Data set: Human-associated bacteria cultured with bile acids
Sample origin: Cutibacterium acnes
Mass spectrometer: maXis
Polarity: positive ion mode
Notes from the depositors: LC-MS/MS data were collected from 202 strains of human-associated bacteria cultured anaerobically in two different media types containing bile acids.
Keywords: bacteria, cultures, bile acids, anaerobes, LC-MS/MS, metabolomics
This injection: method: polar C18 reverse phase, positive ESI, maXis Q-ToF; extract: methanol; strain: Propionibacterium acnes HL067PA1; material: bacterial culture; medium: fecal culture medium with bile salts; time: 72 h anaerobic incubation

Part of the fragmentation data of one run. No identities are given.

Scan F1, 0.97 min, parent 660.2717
{"data": {"378.1738": 19,"264.1436": 7,"247.1433": 10,"246.1341": 100,"229.0732": 8,"228.1216": 20,"218.1401": 9,"211.0577": 5,"210.1111": 9,"200.1290": 30,"171.0773": 9,"133.0479": 6,"115.0396": 11,"97.0295": 17}}

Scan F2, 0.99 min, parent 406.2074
{"data": {"381.1828": 75,"358.1764": 68,"292.1029": 54,"272.1297": 93,"244.1278": 81,"242.1179": 58,"197.1040": 67,"187.1051": 100,"155.0803": 83,"148.0605": 68,"129.1036": 74,"127.0882": 95,"110.0702": 52,"86.0965": 76}}

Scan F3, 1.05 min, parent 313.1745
{"data": {"255.1464": 100,"249.1476": 62,"221.1045": 44,"215.1093": 40,"175.1187": 97,"169.1004": 41,"167.1173": 54,"155.0787": 79,"141.0988": 38,"129.1010": 70,"129.0671": 54,"125.0725": 43,"86.0974": 76,"84.0825": 70}}

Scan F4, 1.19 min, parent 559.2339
{"data": {"439.1975": 20,"353.1475": 19,"293.1152": 18,"268.1266": 17,"266.1117": 19,"244.1320": 45,"242.1123": 18,"189.0852": 53,"187.1059": 100,"187.0722": 34,"159.0746": 39,"155.0809": 31,"141.0672": 25,"102.0583": 17}}

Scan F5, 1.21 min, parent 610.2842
{"data": {"610.2907": 55,"553.2552": 21,"462.1042": 22,"348.0663": 31,"297.1580": 21,"286.1424": 91,"250.1152": 50,"189.0889": 27,"171.0784": 24,"155.0817": 100,"152.0555": 24,"136.0619": 71,"127.0840": 30,"97.0271": 38}}

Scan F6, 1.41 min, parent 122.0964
{"data": {"115.0112": 5,"109.9422": 3,"106.0730": 7,"105.0697": 100,"104.0603": 9,"103.0539": 43,"95.0480": 16,"91.0550": 11,"90.9474": 4,"81.0334": 3,"80.0554": 4,"79.0547": 36,"78.9850": 3,"77.0378": 25}}

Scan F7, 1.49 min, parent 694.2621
{"data": {"676.2490": 13,"675.3403": 9,"642.8157": 10,"562.2051": 11,"383.4200": 9,"298.1281": 10,"281.1226": 56,"280.1186": 100,"262.1064": 11,"234.1113": 14,"211.0618": 9,"204.0836": 12,"189.0896": 9,"128.1039": 9}}

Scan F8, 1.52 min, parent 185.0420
{"data": {"163.1003": 14,"140.1044": 11,"133.0726": 12,"131.9741": 29,"125.0716": 11,"124.9869": 10,"118.9411": 18,"116.9725": 25,"113.9639": 15,"110.0716": 16,"105.0451": 10,"97.9682": 100,"86.0647": 10,"84.0824": 25}}

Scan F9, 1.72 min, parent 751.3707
{"data": {"751.3783": 100,"570.9666": 11,"563.0049": 15,"560.2330": 14,"542.0113": 17,"526.3036": 12,"469.2834": 25,"422.0531": 12,"380.1504": 20,"301.1868": 16,"285.0876": 11,"283.1056": 16,"244.1599": 26,"226.1163": 14}}

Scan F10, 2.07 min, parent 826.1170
{"data": {"624.0347": 3,"623.0347": 19,"622.0288": 100,"540.0343": 2,"539.9998": 2,"280.1196": 3,"205.0966": 13,"189.0733": 5,"188.0698": 40,"159.0953": 3,"146.0597": 3}}

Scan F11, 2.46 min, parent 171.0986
{"data": {"171.1021": 8,"169.0749": 100,"167.1217": 10,"167.0628": 7,"164.0050": 9,"142.0674": 19,"135.0689": 9,"123.0462": 9,"119.0744": 10,"115.0527": 19,"111.9834": 19,"105.0491": 13,"84.9588": 8,"81.0551": 7}}

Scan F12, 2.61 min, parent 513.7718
{"data": {"423.2322": 50,"337.2247": 38,"263.1393": 35,"245.1325": 42,"235.1414": 23,"229.1544": 27,"217.1335": 58,"197.1290": 28,"156.0750": 59,"136.0754": 100,"127.0864": 40,"116.0693": 22,"110.0715": 57,"86.0589": 33}}

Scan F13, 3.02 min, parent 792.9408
{"data": {"792.9425": 100,"737.4135": 23,"736.8964": 12,"736.3969": 20,"567.3141": 15,"469.2508": 19,"468.2424": 15,"355.1597": 14,"339.2016": 16,"245.1146": 13,"230.1159": 21,"226.1148": 12,"101.0734": 13,"86.0955": 18}}

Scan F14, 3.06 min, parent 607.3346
{"data": {"594.3212": 9,"365.2162": 18,"337.2223": 25,"245.1291": 8,"231.1144": 9,"230.1127": 100,"213.1595": 19,"213.0865": 16,"185.1644": 9,"183.1488": 12,"155.0812": 7,"136.0751": 8,"133.0594": 8,"86.0972": 9}}

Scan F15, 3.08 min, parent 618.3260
{"data": {"616.3051": 39,"540.0068": 61,"512.7449": 18,"512.2562": 26,"477.9893": 16,"230.1128": 30,"217.1343": 35,"214.1609": 18,"213.1595": 70,"186.1696": 16,"185.1659": 100,"136.0750": 65,"120.0778": 14,"86.0972": 23}}

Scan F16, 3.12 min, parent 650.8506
{"data": {"609.3434": 9,"594.3209": 15,"365.2181": 25,"337.2224": 23,"300.1918": 26,"252.1359": 6,"235.1411": 6,"231.1188": 13,"230.1133": 100,"213.0857": 13,"202.1258": 8,"201.1226": 35,"183.1479": 7,"173.1294": 13}}

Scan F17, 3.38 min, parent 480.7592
{"data": {"457.7581": 17,"457.7249": 13,"421.1717": 17,"376.1593": 13,"356.7013": 13,"292.1282": 23,"275.1011": 22,"265.1352": 15,"258.1096": 18,"258.0724": 15,"202.0858": 13,"181.0957": 33,"136.0780": 100,"86.0957": 31}}

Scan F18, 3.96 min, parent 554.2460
{"data": {"554.2451": 100,"538.2172": 4,"537.2134": 6,"536.2341": 14,"518.2355": 7,"426.1347": 4,"421.1487": 4,"404.8273": 5,"381.2646": 5,"342.8243": 4,"328.2307": 4,"295.1815": 4,"253.1285": 4,"86.0975": 6}}

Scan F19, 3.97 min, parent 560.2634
{"data": {"560.2630": 100,"558.2332": 2,"557.2776": 1,"557.2156": 1,"554.2384": 4,"536.2296": 1,"534.1944": 1,"525.2548": 1,"524.2609": 1,"422.4175": 1,"409.2780": 1,"338.2560": 1,"199.0743": 1,"185.0571": 1}}

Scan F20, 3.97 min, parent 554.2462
{"data": {"554.2458": 100,"537.2358": 5,"536.2321": 9,"519.2242": 3,"518.2218": 10,"504.2617": 1,"502.2227": 2,"500.2218": 2,"425.2427": 1,"416.1059": 1,"404.0730": 1,"258.0833": 1,"184.0744": 2,"120.0802": 1}}

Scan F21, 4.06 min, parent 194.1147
{"data": {"189.0074": 5,"169.0560": 9,"168.9254": 7,"160.0709": 8,"151.9491": 8,"145.0661": 8,"136.0424": 12,"135.0433": 100,"130.0197": 5,"107.0504": 14,"103.0533": 7,"97.9387": 5,"96.0421": 7,"86.9631": 6}}

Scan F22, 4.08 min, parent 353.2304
{"data": {"353.2261": 100,"298.0723": 11,"254.1546": 11,"253.1576": 21,"223.0992": 22,"182.1114": 12,"180.1451": 16,"143.0173": 14,"137.0966": 11,"115.0588": 12,"109.1078": 15,"108.0926": 13,"93.0691": 12,"90.9758": 20}}

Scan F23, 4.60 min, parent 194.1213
{"data": {"151.0093": 13,"150.9815": 11,"149.1078": 12,"136.0460": 19,"135.0448": 94,"124.9854": 14,"108.0490": 10,"107.0484": 100,"103.0224": 10,"92.9035": 11}}

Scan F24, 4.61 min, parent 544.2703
{"data": {"544.2661": 100,"482.2194": 8,"470.8331": 15,"464.2010": 22,"458.2544": 12,"443.0907": 8,"435.9925": 9,"422.2249": 10,"401.2681": 13,"346.8220": 9,"331.9012": 9,"284.1049": 9,"202.8933": 8,"194.9340": 8}}

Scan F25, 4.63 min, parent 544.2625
{"data": {"544.2703": 100,"461.3216": 9,"426.9028": 9,"395.1337": 9,"289.0135": 8,"244.9126": 8,"243.0081": 9,"238.8487": 9,"194.9337": 8,"165.0511": 9,"164.9294": 12,"152.1474": 8,"112.9881": 8,"107.0848": 8}}

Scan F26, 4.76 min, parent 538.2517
{"data": {"538.2480": 100,"520.2371": 26,"518.3380": 9,"502.2365": 27,"483.2285": 9,"440.7976": 12,"388.1485": 9,"340.9044": 9,"335.0302": 10,"318.8520": 14,"293.0302": 13,"283.0020": 9,"200.9489": 12,"152.0563": 9}}

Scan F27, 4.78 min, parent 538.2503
{"data": {"538.2502": 100,"523.2712": 7,"521.2419": 11,"520.2350": 14,"506.8079": 8,"502.2311": 9,"466.9797": 6,"390.9106": 7,"258.0771": 6,"243.1402": 8,"203.1174": 6,"200.9485": 12,"120.0832": 7,"81.0346": 8}}

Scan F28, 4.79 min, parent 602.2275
{"data": {"578.2296": 12,"566.2558": 8,"546.2605": 13,"545.2636": 18,"544.2667": 100,"398.9021": 9,"369.3120": 10,"292.8385": 9,"283.1174": 9,"262.9324": 9,"230.1526": 9,"220.8819": 10,"132.0039": 9,"128.9554": 12}}

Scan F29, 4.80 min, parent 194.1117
{"data": {"192.1769": 7,"150.9003": 6,"136.9329": 8,"135.0436": 100,"131.9743": 4,"124.0375": 6,"122.0696": 6,"118.9213": 7,"108.0531": 21,"107.0490": 69,"105.0752": 9,"80.9486": 7,"79.0542": 8}}

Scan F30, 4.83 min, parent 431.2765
{"data": {"431.2758": 100,"429.2579": 14,"357.2627": 2,"305.1055": 1,"299.1961": 1,"293.8947": 1,"258.2139": 1,"254.2034": 1,"230.0858": 2,"213.0676": 1,"187.0679": 1,"164.9664": 1,"136.0558": 2,"86.0971": 1}}

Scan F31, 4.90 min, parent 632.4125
{"data": {"483.2585": 6,"466.2544": 7,"465.2512": 15,"448.2469": 6,"447.2427": 14,"437.7815": 2,"432.2805": 3,"431.2781": 17,"374.2767": 5,"373.2744": 23,"356.2670": 27,"355.2630": 100,"337.2549": 3,"245.1542": 3}}

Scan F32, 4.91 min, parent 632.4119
{"data": {"484.2648": 4,"483.2626": 8,"466.2542": 9,"465.2545": 22,"447.2433": 17,"432.2777": 9,"431.2782": 29,"410.7569": 3,"374.2785": 6,"373.2718": 25,"357.2715": 5,"356.2671": 26,"355.2639": 100,"337.2505": 5}}

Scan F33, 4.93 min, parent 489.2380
{"data": {"471.2914": 14,"465.2550": 85,"454.2610": 16,"453.2586": 47,"449.2830": 18,"447.2453": 57,"433.2460": 14,"432.2753": 23,"431.2790": 100,"429.2362": 21,"324.1350": 13,"201.1664": 14,"82.9439": 20,"80.9486": 69}}

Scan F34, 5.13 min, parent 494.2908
{"data": {"494.2841": 100,"492.2696": 15,"402.8078": 7,"362.9606": 10,"347.0628": 6,"312.8420": 6,"302.9716": 9,"301.9373": 8,"288.9217": 14,"273.1712": 8,"263.0167": 11,"261.1177": 14,"205.0779": 8,"80.9465": 11}}

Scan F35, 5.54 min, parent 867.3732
{"data": {"674.3235": 3,"664.9395": 3,"654.9894": 3,"575.8249": 3,"460.1921": 3,"455.1702": 13,"454.1705": 36,"453.1668": 100,"437.1962": 14,"276.1528": 3,"212.1087": 3,"159.0161": 3,"155.1174": 3,"84.0816": 3}}

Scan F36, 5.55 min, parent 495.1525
{"data": {"438.2060": 52,"437.1961": 100,"375.1906": 11,"359.2106": 11,"337.2366": 12,"312.2250": 13,"300.9128": 13,"220.9793": 11,"198.0236": 11,"161.0123": 12,"158.9629": 10,"158.9079": 10,"136.0626": 11,"120.0799": 12}}

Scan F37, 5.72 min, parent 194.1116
{"data": {"136.0477": 7,"135.0441": 100,"134.9741": 5,"119.0705": 9,"108.0534": 17,"107.0485": 92,"104.0462": 8,"90.0437": 11,"82.9307": 8}}

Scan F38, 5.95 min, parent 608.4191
{"data": {"608.4209": 4,"467.2671": 11,"450.2543": 6,"449.2585": 23,"432.2530": 4,"431.2491": 25,"412.7784": 4,"412.2727": 5,"358.2833": 30,"357.2796": 100,"339.2800": 4,"321.2592": 6,"275.2059": 4,"243.2136": 5}}

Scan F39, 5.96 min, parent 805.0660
{"data": {"434.2961": 4,"433.2922": 17,"417.2877": 3,"416.2854": 22,"415.2818": 100,"357.2780": 2}}

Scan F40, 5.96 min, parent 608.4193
{"data": {"468.2730": 4,"467.2705": 13,"450.2633": 7,"449.2589": 21,"432.2552": 4,"431.2476": 11,"421.2780": 3,"412.2696": 5,"359.2867": 4,"358.2811": 27,"357.2785": 100,"339.2690": 5,"275.2007": 3,"215.1775": 3}}

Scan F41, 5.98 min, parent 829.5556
{"data": {"829.5568": 37,"633.4143": 3,"507.9510": 3,"456.2754": 5,"455.2749": 8,"439.2680": 8,"439.2030": 3,"438.2663": 31,"438.1953": 16,"437.2644": 100,"437.1902": 44,"435.2505": 7,"415.2794": 16,"184.0731": 30}}

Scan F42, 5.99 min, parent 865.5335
{"data": {"573.6290": 3,"478.2298": 3,"476.2370": 9,"475.2364": 27,"474.2462": 15,"473.2404": 100,"471.2189": 3,"438.2723": 5,"437.2639": 17,"415.2789": 3,"357.2883": 3,"337.2695": 3,"82.9449": 4,"80.9473": 8}}

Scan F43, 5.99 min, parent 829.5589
{"data": {"829.5517": 5,"455.2677": 3,"439.2753": 6,"438.2641": 24,"438.2005": 9,"437.2638": 100,"437.1911": 30,"435.2500": 7,"416.2878": 5,"415.2788": 5,"233.1660": 2,"185.0719": 2,"184.0731": 22,"125.0009": 2}}

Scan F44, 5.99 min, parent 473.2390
{"data": {"467.2847": 14,"449.2566": 19,"437.2641": 100,"437.2218": 10,"432.2274": 9,"416.2875": 27,"415.2858": 83,"411.2084": 9,"395.2088": 10,"326.1880": 9,"307.1052": 14,"83.0483": 11,"82.9431": 25,"80.9476": 94}}

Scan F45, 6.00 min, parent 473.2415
{"data": {"467.2643": 12,"449.2551": 29,"437.2591": 71,"435.2512": 12,"431.2510": 31,"416.2827": 19,"415.2802": 40,"413.2451": 28,"307.1110": 9,"294.1800": 13,"251.0419": 10,"168.1372": 11,"82.9459": 61,"80.9469": 100}}

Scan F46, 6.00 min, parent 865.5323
{"data": {"827.5691": 5,"806.2974": 3,"654.3747": 3,"476.2476": 4,"475.2371": 23,"474.2406": 24,"473.2391": 100,"473.1921": 6,"438.2586": 5,"437.2610": 25,"158.9623": 3,"86.0842": 3,"82.9461": 6,"80.9476": 20}}

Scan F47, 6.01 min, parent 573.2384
{"data": {"551.2567": 12,"528.1448": 8,"505.2518": 26,"455.2725": 13,"439.2651": 12,"438.2633": 21,"437.2657": 100,"415.2840": 13,"387.2698": 12,"218.9135": 11,"181.0636": 8,"176.1378": 8,"163.1459": 9,"135.0573": 10}}

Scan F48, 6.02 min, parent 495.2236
{"data": {"495.2224": 20,"493.2234": 11,"478.1834": 12,"438.2634": 47,"437.2646": 100,"437.1857": 14,"386.1632": 12,"379.2142": 18,"375.1110": 14,"263.1830": 12,"163.1463": 12,"157.0950": 11,"131.0230": 12,"81.0688": 11}}

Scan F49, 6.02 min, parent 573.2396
{"data": {"529.2136": 10,"513.1689": 11,"505.2660": 20,"500.1819": 8,"442.2339": 10,"438.2626": 37,"437.2685": 100,"386.2706": 10,"373.2310": 8,"289.1807": 8,"189.1247": 15,"129.1037": 10,"109.0993": 11,"90.9758": 9}}

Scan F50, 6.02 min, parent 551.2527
{"data": {"521.2265": 7,"505.2520": 23,"487.7546": 8,"460.2277": 6,"457.2932": 7,"438.2653": 23,"437.2650": 100,"416.2899": 5,"415.2610": 6,"357.2734": 8,"325.9318": 6,"322.1609": 5,"269.1031": 8,"157.0833": 15}}

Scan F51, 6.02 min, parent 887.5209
{"data": {"851.5731": 19,"851.5286": 25,"546.6789": 16,"543.3255": 12,"500.2627": 12,"497.2124": 49,"496.2318": 23,"495.2242": 100,"438.2620": 24,"437.2609": 76,"425.2494": 12,"357.2803": 34,"319.6730": 14,"170.1265": 12}}

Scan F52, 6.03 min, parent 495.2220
{"data": {"495.2204": 14,"492.2862": 8,"484.9981": 6,"450.2463": 6,"449.2617": 6,"438.2679": 32,"437.2643": 100,"377.1961": 5,"359.2129": 6,"326.0794": 8,"239.1652": 5,"222.1632": 7,"200.8676": 6,"175.1538": 8}}

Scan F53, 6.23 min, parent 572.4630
{"data": {"572.4677": 100,"556.2908": 7,"437.2756": 9,"437.1940": 9,"388.8411": 7,"383.3016": 8,"328.9292": 8,"302.9074": 7,"275.0654": 7,"240.9139": 8,"238.9250": 8,"230.9629": 9,"159.0255": 8,"80.9469": 11}}

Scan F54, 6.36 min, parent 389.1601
{"data": {"325.0902": 17,"325.0673": 17,"323.0757": 47,"307.0598": 11,"305.0677": 19,"287.0589": 31,"249.0643": 13,"248.0463": 15,"247.0455": 100,"229.0356": 31,"211.0266": 23,"184.8907": 22,"121.0604": 14,"102.0915": 12}}

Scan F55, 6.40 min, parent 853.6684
{"data": {"853.6770": 39,"796.6014": 18,"795.6044": 40,"794.6038": 100,"792.5940": 10,"672.6159": 12,"671.6174": 21,"670.6066": 97,"514.8869": 13,"379.9103": 10,"310.9182": 15,"204.0848": 17,"184.0723": 52,"86.0975": 20}}

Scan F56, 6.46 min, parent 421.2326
{"data": {"421.2374": 57,"419.1806": 100,"383.2112": 12,"378.1977": 9,"334.1471": 12,"322.1638": 13,"321.1422": 45,"286.1103": 13,"221.0505": 16,"203.0388": 25,"184.0760": 11,"146.9797": 29,"141.0869": 21,"90.9732": 14}}

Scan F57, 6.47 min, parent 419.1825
{"data": {"419.1865": 100,"321.1450": 32,"264.2733": 9,"226.9513": 8,"221.0524": 20,"205.1982": 11,"187.0040": 10,"186.9133": 11,"184.8904": 17,"184.0731": 26,"128.9524": 12,"95.0833": 8,"90.9770": 10,"80.9477": 20}}

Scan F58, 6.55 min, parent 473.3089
{"data": {"473.3116": 100,"441.0383": 7,"403.1967": 7,"387.2039": 8,"362.2174": 8,"341.2089": 7,"289.2070": 9,"287.1619": 19,"200.9554": 11,"185.8851": 7,"170.1109": 9,"137.0849": 8,"115.0931": 7,"90.9764": 14}}

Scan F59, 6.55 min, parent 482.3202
{"data": {"479.3676": 9,"463.2096": 13,"437.2646": 19,"342.3012": 9,"341.3070": 100,"310.3159": 20,"252.8725": 11,"216.0695": 11,"200.2407": 9,"158.9625": 10,"152.1066": 10,"130.0837": 10,"97.0997": 14,"82.9428": 12}}

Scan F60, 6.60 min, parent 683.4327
{"data": {"683.4338": 100,"637.5776": 9,"531.9087": 10,"512.8194": 14,"501.2882": 9,"487.2750": 10,"414.7717": 11,"343.1402": 9,"335.8916": 9,"276.9680": 10,"223.0500": 11,"215.9711": 10,"146.1140": 8,"128.9548": 8}}

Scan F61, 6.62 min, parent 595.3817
{"data": {"595.3798": 100,"593.4069": 6,"592.5016": 7,"509.2697": 5,"501.1441": 8,"411.3893": 6,"331.0512": 6,"322.0281": 5,"320.8594": 5,"311.2971": 12,"252.8728": 6,"200.9519": 7,"200.0935": 5,"184.8876": 13}}

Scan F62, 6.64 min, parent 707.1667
{"data": {"707.1659": 36,"565.5834": 8,"509.6888": 8,"505.2568": 11,"459.0647": 9,"336.9238": 12,"228.9614": 7,"226.9500": 17,"200.9455": 10,"185.0724": 19,"184.0734": 100,"127.1470": 7,"125.0001": 13,"79.0577": 7}}

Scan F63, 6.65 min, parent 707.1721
{"data": {"707.1655": 53,"565.5560": 6,"459.1822": 5,"458.8823": 5,"446.2897": 5,"348.2004": 5,"326.8940": 5,"242.9372": 5,"200.9564": 8,"185.0733": 9,"184.0729": 100,"168.0715": 5,"149.0628": 5,"86.0947": 14}}

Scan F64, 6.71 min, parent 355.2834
{"data": {"355.2850": 100,"275.1956": 7,"249.1447": 7,"199.1508": 9,"184.8909": 8,"177.1274": 8,"141.0575": 8,"135.1167": 7,"133.0975": 12,"131.0885": 7,"121.1044": 8,"99.0245": 12,"90.9745": 8,"84.0834": 11}}

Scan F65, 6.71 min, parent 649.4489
{"data": {"649.4524": 72,"646.6276": 8,"645.4882": 6,"632.6725": 6,"343.2209": 6,"331.2288": 5,"318.1929": 6,"310.9355": 8,"282.2757": 8,"265.2722": 13,"264.9374": 6,"264.2699": 100,"252.2796": 7,"226.9565": 8}}

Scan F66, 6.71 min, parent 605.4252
{"data": {"605.4244": 100,"602.0424": 5,"530.3299": 6,"415.2597": 6,"362.8623": 4,"336.9277": 14,"226.9562": 8,"215.1408": 4,"209.0452": 4,"208.8986": 5,"200.9476": 32,"189.1616": 5,"184.0792": 6,"179.1084": 4}}

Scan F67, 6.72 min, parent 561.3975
{"data": {"561.3990": 100,"559.5148": 5,"558.0837": 3,"546.5904": 3,"517.3311": 6,"507.1198": 4,"371.2390": 4,"360.3206": 4,"352.9218": 3,"242.9005": 3,"150.9960": 3,"128.9562": 4,"107.0861": 4,"82.9443": 4}}

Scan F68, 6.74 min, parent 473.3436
{"data": {"473.3448": 100,"456.2061": 5,"347.2168": 3,"302.9257": 4,"273.0885": 7,"268.9492": 6,"252.1685": 3,"200.9504": 19,"184.8872": 5,"158.9728": 9,"138.0568": 6,"107.0484": 5,"90.9758": 5,"80.9466": 4}}

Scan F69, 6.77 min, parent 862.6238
{"data": {"844.6104": 10,"603.5391": 12,"592.8087": 10,"521.5150": 18,"521.4620": 11,"520.5096": 50,"303.9541": 11,"282.2748": 28,"265.2795": 13,"264.2680": 100,"252.8761": 13,"252.2770": 11,"184.0717": 72,"90.9763": 10}}

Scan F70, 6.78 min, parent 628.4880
{"data": {"562.4955": 22,"561.5058": 54,"561.4765": 25,"560.4954": 100,"317.2615": 11,"286.9858": 11,"264.2655": 30,"226.9511": 12,"216.9179": 15,"205.1187": 10,"186.8977": 14,"161.0998": 12,"158.9633": 22,"149.0404": 15}}

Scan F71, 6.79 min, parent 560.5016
{"data": {"560.5009": 100,"557.2601": 2,"517.6606": 3,"493.2587": 2,"476.4773": 3,"347.1995": 2,"338.1617": 2,"299.0587": 2,"292.8723": 3,"233.0785": 2,"196.1007": 3,"158.9625": 5,"128.9613": 3,"112.9582": 2}}

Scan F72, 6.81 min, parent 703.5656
{"data": {"703.5619": 4,"605.5604": 7,"561.4941": 4,"560.5042": 11,"550.4276": 5,"362.9316": 5,"273.1930": 4,"266.2754": 3,"252.8764": 3,"226.9500": 37,"185.0790": 12,"184.0732": 100,"158.9616": 6,"90.9746": 4}}

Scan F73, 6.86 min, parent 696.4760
{"data": {"694.6308": 25,"692.6464": 5,"649.4355": 4,"562.5105": 8,"561.5093": 35,"561.4341": 4,"560.5036": 100,"514.4552": 6,"494.7426": 4,"380.0804": 4,"354.8938": 7,"291.8904": 4,"282.2820": 6,"158.9629": 8}}

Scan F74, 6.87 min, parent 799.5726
{"data": {"728.5256": 3,"727.5275": 5,"709.5156": 3,"661.6096": 6,"560.5056": 4,"456.8438": 2,"373.2694": 3,"356.2656": 7,"355.2605": 25,"320.8614": 3,"185.0748": 10,"184.0727": 100,"104.1076": 4,"95.0855": 3}}

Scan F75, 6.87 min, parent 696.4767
{"data": {"694.6345": 67,"693.6188": 8,"693.4208": 16,"561.5050": 61,"560.5897": 8,"560.5039": 100,"458.1670": 9,"301.1010": 8,"256.0128": 11,"226.9521": 49,"218.9226": 9,"216.9311": 16,"203.1316": 10,"184.8887": 9}}

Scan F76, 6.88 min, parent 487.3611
{"data": {"487.3625": 100,"485.4804": 11,"485.3304": 6,"485.2845": 6,"485.1150": 8,"226.9467": 6,"216.9226": 9,"181.0124": 6,"172.9565": 6,"161.1270": 6,"158.9603": 8,"116.0798": 7,"90.9788": 12,"83.0831": 6}}

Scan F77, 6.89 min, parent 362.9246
{"data": {"360.3494": 11,"319.1504": 6,"305.2432": 3,"293.2412": 4,"243.1061": 6,"184.9793": 5,"184.0704": 6,"158.9644": 49,"132.0992": 5,"123.1179": 5,"93.0705": 5,"91.0533": 5,"90.9774": 100,"81.0692": 3}}

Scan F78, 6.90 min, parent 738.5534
{"data": {"738.5506": 78,"736.4882": 7,"735.4919": 10,"683.4878": 10,"682.4787": 23,"672.6293": 6,"561.4863": 7,"559.4838": 6,"558.4833": 21,"514.8901": 6,"226.9497": 7,"184.0730": 100,"124.9995": 7,"86.0944": 6}}

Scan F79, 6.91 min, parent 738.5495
{"data": {"738.5534": 100,"736.5074": 4,"735.4995": 9,"721.5416": 4,"682.4747": 8,"674.6232": 3,"559.4886": 7,"558.4915": 6,"264.9332": 4,"198.1265": 4,"185.0759": 4,"184.0733": 49,"158.9647": 4,"86.0940": 4}}

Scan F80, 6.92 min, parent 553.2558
{"data": {"553.2579": 100,"551.6483": 5,"551.4084": 2,"550.6249": 10,"496.2621": 2,"437.2642": 3,"420.1898": 5,"419.1864": 10,"350.2122": 2,"264.2709": 5,"238.9378": 2,"216.9841": 2,"128.9559": 3,"90.9779": 3}}

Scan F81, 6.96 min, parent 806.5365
{"data": {"803.6580": 4,"750.5822": 8,"740.5578": 10,"739.5512": 26,"738.5484": 53,"662.6137": 6,"661.6025": 8,"626.5944": 7,"558.4785": 4,"420.8203": 3,"226.9502": 8,"185.0775": 11,"184.0726": 100,"128.9516": 3}}

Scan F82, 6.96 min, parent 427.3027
{"data": {"427.3030": 68,"425.2838": 34,"382.2974": 8,"352.2488": 8,"320.1484": 9,"315.1209": 9,"300.1845": 7,"243.8416": 6,"226.9528": 26,"184.8896": 13,"167.1042": 6,"158.9619": 20,"141.0190": 9,"90.9763": 100}}

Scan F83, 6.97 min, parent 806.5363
{"data": {"741.5679": 6,"740.5598": 11,"739.5519": 20,"738.5494": 59,"672.6212": 3,"662.6136": 8,"661.6060": 8,"626.5881": 5,"226.9507": 4,"200.9528": 7,"185.0764": 11,"184.0728": 100,"158.9654": 3,"125.0016": 4}}

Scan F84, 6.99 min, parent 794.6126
{"data": {"794.6095": 100,"759.9848": 4,"739.5704": 4,"738.5544": 19,"666.4786": 5,"615.5575": 5,"525.8176": 4,"457.8589": 5,"352.8978": 7,"320.8647": 5,"226.9493": 6,"200.9522": 12,"184.0768": 13,"164.0081": 4}}

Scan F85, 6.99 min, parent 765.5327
{"data": {"765.5320": 91,"762.5005": 7,"605.5369": 6,"568.9821": 6,"302.9029": 5,"264.2727": 10,"226.9512": 42,"223.0980": 5,"185.0741": 9,"184.0740": 100,"173.0533": 5,"149.1320": 6,"90.9767": 9,"85.1021": 7}}

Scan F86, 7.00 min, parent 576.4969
{"data": {"576.4957": 100,"574.3181": 4,"573.3875": 10,"560.4958": 5,"507.5503": 4,"364.9631": 5,"330.8589": 5,"301.2163": 4,"239.9085": 4,"200.9521": 4,"184.9033": 6,"184.0728": 7,"177.1520": 5,"128.9559": 5}}

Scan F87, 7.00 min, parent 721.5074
{"data": {"721.5009": 21,"719.6277": 3,"542.4879": 5,"310.9255": 6,"266.2792": 8,"265.2722": 10,"264.2679": 18,"253.2739": 3,"242.9412": 5,"185.0752": 7,"184.0730": 100,"174.9526": 3,"158.9653": 3,"125.0006": 4}}

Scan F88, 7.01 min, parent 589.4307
{"data": {"589.4288": 100,"586.6040": 1,"453.2438": 2,"351.9662": 2,"348.2931": 2,"320.8691": 3,"262.2703": 2,"252.8727": 3,"250.8911": 2,"216.9212": 2,"200.9496": 2,"184.8845": 4,"114.0648": 2,"90.9765": 3}}

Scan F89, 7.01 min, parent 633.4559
{"data": {"633.4539": 100,"631.5909": 8,"585.5510": 3,"576.4913": 21,"353.2281": 4,"294.9427": 9,"264.2690": 47,"252.2673": 7,"226.9520": 61,"213.1106": 4,"158.9645": 23,"121.1007": 4,"90.9755": 20,"80.9470": 4}}

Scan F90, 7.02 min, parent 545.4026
{"data": {"545.4036": 100,"543.5659": 4,"542.5593": 13,"508.2639": 2,"425.3977": 2,"298.3488": 2,"285.2744": 2,"275.8885": 2,"204.0671": 2,"183.1060": 2,"158.9601": 2,"135.0074": 3,"129.1089": 2,"90.9768": 2}}

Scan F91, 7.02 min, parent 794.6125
{"data": {"794.6125": 100,"791.5161": 3,"790.6945": 4,"739.5443": 3,"738.5400": 4,"612.5835": 3,"600.4735": 2,"542.4904": 2,"404.7491": 2,"320.8582": 3,"226.9467": 4,"218.9223": 3,"200.9511": 3,"184.0759": 6}}
